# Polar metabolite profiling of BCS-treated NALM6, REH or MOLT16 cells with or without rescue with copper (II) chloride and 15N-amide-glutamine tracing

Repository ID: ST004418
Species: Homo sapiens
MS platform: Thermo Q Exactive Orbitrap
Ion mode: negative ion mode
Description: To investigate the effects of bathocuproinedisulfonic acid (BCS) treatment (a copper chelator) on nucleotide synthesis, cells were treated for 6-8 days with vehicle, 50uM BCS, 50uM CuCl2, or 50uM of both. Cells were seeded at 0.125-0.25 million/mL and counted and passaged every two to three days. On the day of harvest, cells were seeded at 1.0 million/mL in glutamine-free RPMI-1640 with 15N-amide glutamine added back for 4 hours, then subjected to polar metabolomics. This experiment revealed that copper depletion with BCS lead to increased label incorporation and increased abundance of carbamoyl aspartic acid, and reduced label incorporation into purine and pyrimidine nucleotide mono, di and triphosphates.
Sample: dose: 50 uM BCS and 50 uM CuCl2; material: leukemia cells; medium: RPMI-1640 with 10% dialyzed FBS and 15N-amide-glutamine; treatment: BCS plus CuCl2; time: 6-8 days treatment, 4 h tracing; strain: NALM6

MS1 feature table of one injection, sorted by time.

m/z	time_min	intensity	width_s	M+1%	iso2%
107.038	0.49	1.9e5	6	-	-
122.038	0.49	1.7e5	32	-	-
94.981	0.67	2.7e6	6	-	-
94.981	1.12	2.8e6	17	-	-
80.965	1.27	1.5e6	86	-	-
148.053	1.30	3.1e5	23	-	-
132.058	1.30	3.1e5	21	-	-
121.054	1.30	2.5e5	27	-	-
163.064	1.30	2.2e5	36	-	-
134.038	1.30	2.2e5	35	-	-
120.058	1.30	1.9e5	30	-	-
145.054	1.30	1.8e5	18	-	-
109.042	1.43	9.3e5	29	-	-
106.042	1.43	8.3e5	30	5	-
83.025	1.43	8.2e5	29	-	-
91.030	1.43	4.5e5	29	-	-
107.037	1.43	3.6e5	6	-	-
136.053	1.43	3.4e5	29	-	-
122.038	1.43	2.7e5	26	-	-
82.041	1.43	2.7e5	24	-	-
95.025	1.43	2.1e5	30	-	-
97.041	1.43	1.9e5	29	-	-
125.037	1.43	1.6e5	47	-	-
92.026	1.43	1.5e5	93	-	-
94.981	1.50	2.7e6	9	-	-
819.520	1.65	1.6e5	8	56	-
654.304	1.70	9.7e5	5	29	-
484.306	1.70	4.5e5	6	24	-
626.272	1.70	1.5e5	10	26	-
760.514	1.75	3.5e5	7	-	-
812.546	1.75	2.6e5	12	-	-
284.260	1.77	2.7e5	7	-	-
885.551	1.78	1.8e6	12	51	-
332.006	1.78	1.8e6	3	-	-
325.185	1.78	1.7e6	4	16	3
152.990	1.78	1.6e6	21	5	-
820.572	1.78	1.5e6	6	54	-
349.009	1.78	1.4e6	3	16	10
347.035	1.78	1.2e6	14	16	-
311.169	1.78	1.1e6	4	15	-
